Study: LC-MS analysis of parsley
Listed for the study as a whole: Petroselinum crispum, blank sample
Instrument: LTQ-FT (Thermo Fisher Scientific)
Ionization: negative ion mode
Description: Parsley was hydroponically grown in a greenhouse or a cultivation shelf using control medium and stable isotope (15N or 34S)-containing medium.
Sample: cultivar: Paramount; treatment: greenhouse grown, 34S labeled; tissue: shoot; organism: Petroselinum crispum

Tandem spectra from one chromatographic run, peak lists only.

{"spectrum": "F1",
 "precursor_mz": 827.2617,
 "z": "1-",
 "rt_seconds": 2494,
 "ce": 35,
 "m_z": [340.9012, 410.9839, 415.3704, 456.1244, 457.2206, 477.2598, 487.2824, 567.2607, 642.3720, 650.2006, 651.3672, 665.1998, 704.7395, 735.5366, 741.2982, 767.1815, 781.9286, 783.2031, 790.5377, 795.2453, 808.5804, 809.4495],
 "int": [164, 337, 149, 160, 172, 136, 134, 140, 128, 154, 999, 110, 160, 195, 194, 305, 205, 601, 303, 226, 250, 241]}

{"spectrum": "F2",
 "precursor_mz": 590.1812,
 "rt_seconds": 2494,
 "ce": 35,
 "m_z": [241.0832, 373.2162, 399.1949, 417.2299, 418.1891, 527.2308, 528.4062, 529.2792, 530.2028, 545.1905, 546.3297, 571.1860, 572.2666],
 "int": [64, 226, 247, 999, 162, 240, 99, 272, 76, 399, 93, 352, 117]}

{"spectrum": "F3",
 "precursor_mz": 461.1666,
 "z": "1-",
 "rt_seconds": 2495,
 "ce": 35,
 "m_z": [149.0508, 233.1421, 235.2129, 293.1650, 294.0945, 300.1552, 330.0957, 367.2833, 368.2255, 374.1613, 416.0886, 444.3002],
 "int": [50, 43, 59, 111, 96, 70, 75, 196, 192, 108, 999, 45]}

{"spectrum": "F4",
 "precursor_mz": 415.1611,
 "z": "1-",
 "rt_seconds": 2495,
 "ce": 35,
 "m_z": [144.1532, 148.9734, 149.9945, 152.0245, 152.9512, 153.9728, 161.8253, 190.8560, 191.9387, 220.8604, 221.8485, 225.1252, 241.0632, 251.0492, 251.9400, 311.0308, 316.0558, 371.1740, 372.1140, 397.1507, 398.2240, 400.7733],
 "int": [45, 544, 245, 50, 183, 50, 70, 154, 106, 90, 61, 56, 48, 127, 90, 67, 146, 524, 999, 251, 953, 63]}

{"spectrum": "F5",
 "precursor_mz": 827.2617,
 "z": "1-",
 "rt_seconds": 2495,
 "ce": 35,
 "m_z": [305.9756, 366.2075, 411.9332, 472.3865, 550.7111, 586.4551, 633.4709, 634.5080, 648.3079, 651.3990, 652.3637, 665.2610, 671.4558, 697.3516, 705.3910, 706.4998, 741.5850, 768.2398, 784.2614, 809.2791, 810.3454, 811.5323],
 "int": [144, 167, 195, 259, 160, 183, 138, 229, 134, 459, 409, 144, 175, 157, 275, 170, 310, 374, 150, 152, 999, 122]}

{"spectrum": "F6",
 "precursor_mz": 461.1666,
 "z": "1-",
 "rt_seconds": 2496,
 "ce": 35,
 "m_z": [148.9904, 293.0195, 329.1833, 330.2502, 367.1678, 368.2672, 415.1778, 416.1977],
 "int": [65, 97, 70, 42, 82, 43, 177, 999]}

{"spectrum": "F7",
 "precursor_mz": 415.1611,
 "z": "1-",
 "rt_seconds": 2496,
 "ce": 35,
 "m_z": [130.9853, 142.9350, 148.9460, 149.8857, 152.0486, 152.9560, 160.9828, 191.0216, 220.9592, 221.9269, 250.8438, 251.9856, 275.2938, 293.1216, 294.1253, 297.1086, 310.9385, 315.3104, 371.1455, 372.1945, 397.1988, 398.2668],
 "int": [173, 60, 713, 121, 51, 92, 72, 255, 167, 68, 173, 50, 46, 122, 62, 78, 88, 112, 999, 327, 727, 313]}

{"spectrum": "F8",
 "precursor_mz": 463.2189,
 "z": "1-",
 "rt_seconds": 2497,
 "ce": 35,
 "m_z": [142.8446, 148.9181, 160.9128, 179.0835, 191.0731, 213.0397, 220.7610, 251.0178, 282.9622, 293.1158, 301.1974, 310.9343, 330.7251, 331.3445, 367.2645, 368.1132, 375.2153, 415.2517, 416.1771, 417.2311, 419.3335, 445.2821],
 "int": [62, 612, 179, 65, 298, 82, 110, 144, 85, 305, 389, 60, 195, 151, 71, 88, 735, 115, 650, 999, 57, 90]}

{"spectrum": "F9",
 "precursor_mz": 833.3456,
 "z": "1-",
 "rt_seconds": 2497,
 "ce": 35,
 "m_z": [415.2856, 441.3956, 447.2014, 485.1345, 487.3268, 488.4265, 524.9630, 593.8184, 639.2844, 657.4246, 693.2941, 699.4246, 711.7375, 717.9131, 742.2887, 745.1839, 773.2996, 787.5355, 789.2103, 803.2394, 814.4929, 815.2653],
 "int": [427, 303, 452, 211, 190, 147, 176, 177, 196, 467, 332, 159, 159, 148, 344, 149, 169, 214, 604, 267, 253, 999]}

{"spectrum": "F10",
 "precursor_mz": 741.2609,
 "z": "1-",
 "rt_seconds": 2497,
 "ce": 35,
 "m_z": [325.2193, 347.2526, 361.3069, 431.3380, 519.3978, 546.2354, 564.0787, 565.1722, 579.4052, 617.6829, 618.5427, 623.3604, 637.1342, 653.1133, 681.2595, 693.2787, 697.1946, 699.4929, 705.0844, 718.5436, 722.4939, 723.4632],
 "int": [148, 200, 434, 91, 275, 110, 145, 201, 128, 126, 109, 92, 136, 101, 283, 88, 445, 136, 91, 110, 145, 999]}

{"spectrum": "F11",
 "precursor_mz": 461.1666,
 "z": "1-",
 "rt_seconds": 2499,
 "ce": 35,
 "m_z": [148.8998, 191.0524, 192.0786, 233.0476, 235.0949, 236.1114, 281.0224, 293.2027, 294.1619, 299.1540, 300.2149, 311.3759, 329.1018, 330.2588, 367.1391, 368.2527, 374.2527, 415.3117, 416.2937, 417.6550, 443.3139, 444.2583],
 "int": [199, 206, 57, 127, 152, 114, 56, 419, 233, 138, 276, 135, 225, 298, 381, 445, 293, 125, 999, 76, 61, 126]}

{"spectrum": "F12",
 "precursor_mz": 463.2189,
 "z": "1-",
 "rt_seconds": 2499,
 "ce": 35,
 "m_z": [143.0587, 148.9595, 160.9792, 179.0306, 191.0924, 213.1486, 221.1045, 233.0790, 250.8888, 283.1969, 293.0499, 294.0997, 301.0307, 331.2068, 343.2525, 367.2046, 368.2916, 375.2901, 415.2039, 416.2195, 417.2513, 445.3219],
 "int": [81, 999, 223, 77, 507, 123, 140, 105, 146, 505, 286, 64, 557, 406, 74, 91, 120, 564, 96, 572, 955, 95]}

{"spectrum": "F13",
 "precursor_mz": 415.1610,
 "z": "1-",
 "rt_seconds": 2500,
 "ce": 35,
 "m_z": [130.8647, 149.0552, 150.0387, 153.8872, 190.9273, 192.1761, 209.2546, 250.9994, 271.1878, 275.2234, 311.0155, 315.1253, 316.1540, 358.2917, 371.2751, 372.1598, 381.3442, 395.2489, 397.1866, 398.3154, 399.2247],
 "int": [96, 208, 119, 47, 113, 63, 65, 62, 42, 51, 61, 60, 60, 66, 239, 430, 50, 58, 999, 754, 92]}

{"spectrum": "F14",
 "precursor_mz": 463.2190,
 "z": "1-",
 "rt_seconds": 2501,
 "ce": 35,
 "m_z": [148.9234, 149.9642, 160.9785, 191.0857, 213.1190, 220.8018, 250.9885, 283.1752, 293.1085, 294.0175, 301.0074, 303.1321, 330.7219, 331.3325, 343.1423, 368.2382, 375.1771, 403.1696, 415.3487, 416.1837, 417.1473, 445.0939],
 "int": [999, 90, 263, 611, 96, 216, 314, 893, 361, 176, 461, 127, 286, 548, 110, 122, 565, 88, 88, 684, 367, 86]}

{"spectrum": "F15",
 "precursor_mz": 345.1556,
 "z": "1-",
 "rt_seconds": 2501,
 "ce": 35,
 "m_z": [100.9697, 112.9922, 146.9856, 159.0686, 161.0113, 183.1245, 327.2177],
 "int": [49, 69, 49, 41, 481, 999, 41]}

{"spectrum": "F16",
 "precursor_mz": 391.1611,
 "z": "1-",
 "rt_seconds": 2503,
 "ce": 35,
 "m_z": [125.0527, 211.0117, 236.0774, 270.9165, 345.1682, 347.3839, 355.3005, 373.3496],
 "int": [59, 107, 103, 45, 465, 351, 77, 999]}

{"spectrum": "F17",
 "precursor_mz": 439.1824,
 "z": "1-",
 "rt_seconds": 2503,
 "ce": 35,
 "m_z": [129.0431, 157.0052, 159.1323, 160.9708, 175.0127, 263.1656, 307.2296, 321.0779, 359.1569, 377.2006, 379.1385, 421.2107],
 "int": [71, 143, 45, 142, 263, 696, 264, 73, 99, 169, 635, 999]}

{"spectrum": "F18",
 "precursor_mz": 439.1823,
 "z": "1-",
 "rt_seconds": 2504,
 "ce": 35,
 "m_z": [156.9950, 160.9699, 175.0227, 263.1779, 277.1418, 307.2475, 321.1304, 333.3172, 359.3901, 377.1686, 379.2165, 393.2504, 421.2718],
 "int": [136, 168, 276, 821, 46, 251, 124, 50, 57, 199, 534, 56, 999]}

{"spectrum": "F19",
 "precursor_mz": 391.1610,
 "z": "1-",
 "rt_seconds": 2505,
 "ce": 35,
 "m_z": [112.8868, 160.9015, 317.1922, 345.3458, 373.2688],
 "int": [44, 139, 63, 242, 999]}

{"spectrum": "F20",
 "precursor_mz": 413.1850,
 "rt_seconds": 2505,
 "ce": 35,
 "m_z": [395.1971],
 "int": [999]}

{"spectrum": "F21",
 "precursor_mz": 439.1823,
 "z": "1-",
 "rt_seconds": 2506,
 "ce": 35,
 "m_z": [128.8767, 157.0348, 158.9774, 161.0125, 174.9740, 245.1285, 263.1399, 303.1868, 307.2721, 320.7461, 321.3696, 359.4079, 377.2634, 379.2488, 393.0158, 403.1782, 421.1529],
 "int": [48, 131, 46, 246, 337, 48, 881, 63, 58, 42, 101, 57, 153, 696, 122, 87, 999]}

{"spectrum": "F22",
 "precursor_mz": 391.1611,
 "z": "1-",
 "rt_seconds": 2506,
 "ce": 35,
 "m_z": [142.9926, 173.1803, 216.1454, 303.2202, 345.2635, 347.0010, 355.2068, 369.4442, 373.2364, 374.1183, 376.0781],
 "int": [49, 74, 65, 45, 679, 179, 126, 54, 999, 73, 147]}

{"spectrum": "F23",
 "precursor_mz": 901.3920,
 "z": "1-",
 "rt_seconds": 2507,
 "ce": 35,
 "m_z": [327.2715, 439.3136, 446.9888, 485.2689, 486.4479, 567.4114, 603.4982, 650.5453, 679.4933, 683.5048, 720.4263, 725.2916, 769.0887, 780.3968, 793.5562, 811.4484, 814.5761, 815.4075, 829.3898, 857.2111, 882.3460, 883.2474],
 "int": [77, 999, 120, 236, 81, 68, 78, 124, 88, 110, 87, 292, 87, 174, 180, 133, 238, 225, 90, 779, 133, 401]}

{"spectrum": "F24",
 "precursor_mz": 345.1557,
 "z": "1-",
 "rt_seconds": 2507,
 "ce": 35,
 "m_z": [112.9390, 158.9889, 161.0347, 183.1157],
 "int": [49, 47, 572, 999]}

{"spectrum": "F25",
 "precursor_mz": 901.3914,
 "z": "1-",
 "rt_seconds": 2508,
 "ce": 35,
 "m_z": [418.1049, 439.3093, 461.4516, 469.2900, 485.1102, 567.2423, 707.3547, 725.2819, 739.4129, 769.2640, 779.6349, 803.5106, 814.3533, 815.2625, 838.4482, 840.8685, 856.9787, 857.6115, 865.3024, 869.2911, 882.3372, 883.3735],
 "int": [68, 999, 110, 105, 157, 70, 75, 415, 116, 98, 208, 96, 67, 227, 88, 148, 310, 394, 200, 105, 158, 693]}

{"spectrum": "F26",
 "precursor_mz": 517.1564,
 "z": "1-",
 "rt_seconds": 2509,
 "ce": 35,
 "m_z": [163.9739, 179.0533, 337.1770, 341.1699, 354.1995, 399.1863, 417.2299, 459.2288, 471.3290, 499.2288],
 "int": [437, 999, 146, 109, 83, 55, 108, 124, 125, 118]}

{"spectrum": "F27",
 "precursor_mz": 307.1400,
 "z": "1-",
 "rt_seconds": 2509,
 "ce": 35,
 "m_z": [98.9874, 144.9812, 187.1421],
 "int": [76, 999, 49]}

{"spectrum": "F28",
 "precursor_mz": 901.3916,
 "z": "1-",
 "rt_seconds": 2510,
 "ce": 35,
 "m_z": [356.9575, 439.3149, 501.2464, 557.2208, 616.4079, 725.2342, 735.0500, 739.0403, 748.8448, 766.1015, 770.1938, 771.4492, 780.4821, 792.9792, 793.6906, 810.2510, 813.4219, 815.1260, 840.7870, 851.2369, 857.2024, 883.2845],
 "int": [90, 999, 97, 192, 137, 663, 126, 884, 108, 81, 144, 85, 104, 105, 105, 126, 111, 165, 117, 101, 842, 307]}

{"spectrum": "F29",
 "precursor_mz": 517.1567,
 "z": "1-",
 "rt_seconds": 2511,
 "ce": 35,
 "m_z": [164.0194, 179.0623, 337.1088, 341.1829, 354.3351, 355.2294, 399.2144, 417.2437, 459.2217, 471.2658, 473.2855, 499.2632],
 "int": [504, 999, 175, 124, 63, 49, 81, 111, 124, 90, 47, 150]}

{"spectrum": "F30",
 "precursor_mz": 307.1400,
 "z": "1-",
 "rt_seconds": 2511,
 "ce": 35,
 "m_z": [99.0141, 101.0165, 113.0324, 145.0641, 187.0707],
 "int": [45, 46, 42, 999, 48]}
